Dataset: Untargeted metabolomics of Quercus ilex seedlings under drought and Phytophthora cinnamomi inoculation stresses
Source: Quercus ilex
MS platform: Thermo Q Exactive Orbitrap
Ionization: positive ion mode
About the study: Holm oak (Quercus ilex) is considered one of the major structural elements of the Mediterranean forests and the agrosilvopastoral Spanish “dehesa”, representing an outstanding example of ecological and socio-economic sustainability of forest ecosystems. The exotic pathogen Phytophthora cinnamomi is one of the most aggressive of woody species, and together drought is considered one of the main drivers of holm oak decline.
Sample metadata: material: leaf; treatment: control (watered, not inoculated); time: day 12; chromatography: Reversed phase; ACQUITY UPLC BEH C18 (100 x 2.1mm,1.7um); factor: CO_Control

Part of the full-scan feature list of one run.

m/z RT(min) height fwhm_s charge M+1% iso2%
116.986 0.11 2.8e6 5 - - -
85.028 0.14 1.3e6 25 - - -
116.986 0.21 2.9e6 5 - - -
109.028 0.21 1.3e6 23 - - -
196.003 0.25 3.6e6 23 - - -
161.969 0.36 3.4e6 22 - - -
132.958 0.36 3.4e6 3 - - -
184.985 0.36 3.4e6 22 1 6 39
141.958 0.36 3.2e6 3 - - -
175.985 0.36 2.5e6 22 1 5 38
150.969 0.36 2.2e6 3 - - -
113.963 0.36 2.2e6 23 - - -
116.972 0.36 1.9e6 8 - - -
118.979 0.36 1.7e6 23 - - -
159.969 0.36 1.3e6 2 - - -
164.984 0.36 1.3e6 3 - - -
191.972 0.37 4.1e6 3 - - -
167.971 0.37 2.4e6 23 - - -
111.023 0.37 8.4e6 1 - - -
125.039 0.38 1.1e7 2 - - -
149.002 0.38 9.1e6 2 - - -
121.007 0.38 5.3e6 2 - - -
139.018 0.38 3.8e6 2 - - -
129.019 0.38 3.8e6 2 - - -
143.035 0.38 3.0e6 1 - - -
93.012 0.38 2.5e6 3 - - -
125.986 0.38 1.0e7 2 - - -
198.985 0.38 9.9e6 1 - - -
184.969 0.38 9.0e6 2 - - -
202.980 0.38 3.6e6 1 - - -
170.990 0.38 3.0e6 1 - - -
186.967 0.38 2.0e6 1 - - -
167.013 0.38 2.0e6 3 - - -
156.974 0.38 1.7e6 1 - - -
185.006 0.38 1.6e6 1 - - -
200.983 0.38 1.6e6 1 - - -
172.952 0.38 1.3e6 2 - - -
270.955 0.39 3.6e6 2 - - -
284.970 0.39 3.4e6 2 - - -
206.993 0.39 2.5e6 3 - - -
235.946 0.39 1.7e6 1 - - -
138.033 0.39 3.3e6 3 - - -
139.033 0.39 2.1e6 3 - - -
192.977 0.39 1.8e6 3 - - -
162.043 0.39 1.7e6 3 - - -
124.014 0.40 1.2e7 3 - - -
82.014 0.40 6.5e6 3 - - -
402.935 0.40 2.5e6 3 - - -
138.989 0.40 2.0e6 2 - - -
286.968 0.40 1.4e6 3 - - -
166.986 0.40 3.5e6 2 - - -
344.946 0.40 3.0e6 3 - - -
174.024 0.40 2.7e6 3 - - -
99.935 0.40 2.5e6 2 - - -
240.917 0.40 2.2e6 2 - - -
384.925 0.40 2.2e6 3 - - -
258.928 0.40 2.1e6 2 - - -
118.035 0.40 2.1e6 3 - - -
177.007 0.40 1.9e6 2 - - -
103.966 0.40 1.7e6 3 - - -
240.953 0.40 1.6e6 2 - - -
257.977 0.40 1.4e6 2 - - -
426.900 0.40 1.4e6 2 - - -
332.928 0.40 1.3e6 2 - - -
193.055 0.40 1.3e6 2 - - -
100.024 0.41 1.1e7 3 - - -
248.976 0.41 1.1e7 3 1 13 14
286.958 0.41 1.1e7 3 - - -
245.941 0.41 1.0e7 3 1 24 15
231.926 0.41 1.0e7 3 - - -
198.940 0.41 9.8e6 3 1 14 -
129.003 0.41 7.7e6 2 1 13 31
263.952 0.41 7.7e6 3 1 23 22
256.015 0.41 7.6e6 3 1 28 28
249.936 0.41 7.6e6 2 1 11 12
268.947 0.41 7.1e6 3 - - -
70.979 0.41 6.9e6 3 - - -
73.013 0.41 6.7e6 3 - - -
223.989 0.41 6.3e6 3 - - -
400.938 0.41 5.8e6 2 - - -
106.963 0.41 5.4e6 2 - - -
300.974 0.41 5.4e6 3 - - -
159.050 0.41 5.1e6 3 1 14 25
152.009 0.41 5.1e6 3 - - -
287.959 0.41 4.7e6 3 - - -
288.955 0.41 4.6e6 3 - - -
382.927 0.41 4.6e6 2 - - -
109.034 0.41 4.3e6 3 - - -
330.930 0.41 4.1e6 3 - - -
173.066 0.41 3.6e6 3 - - -
272.952 0.41 3.4e6 2 - - -
144.981 0.41 3.2e6 2 - - -
174.061 0.41 3.1e6 3 - - -
162.030 0.41 3.1e6 2 - - -
171.991 0.41 2.9e6 2 - - -
262.992 0.41 2.8e6 3 - - -
247.903 0.41 2.8e6 2 - - -
170.030 0.41 2.6e6 3 - - -
254.932 0.41 2.6e6 2 - - -
152.036 0.41 2.5e6 2 - - -
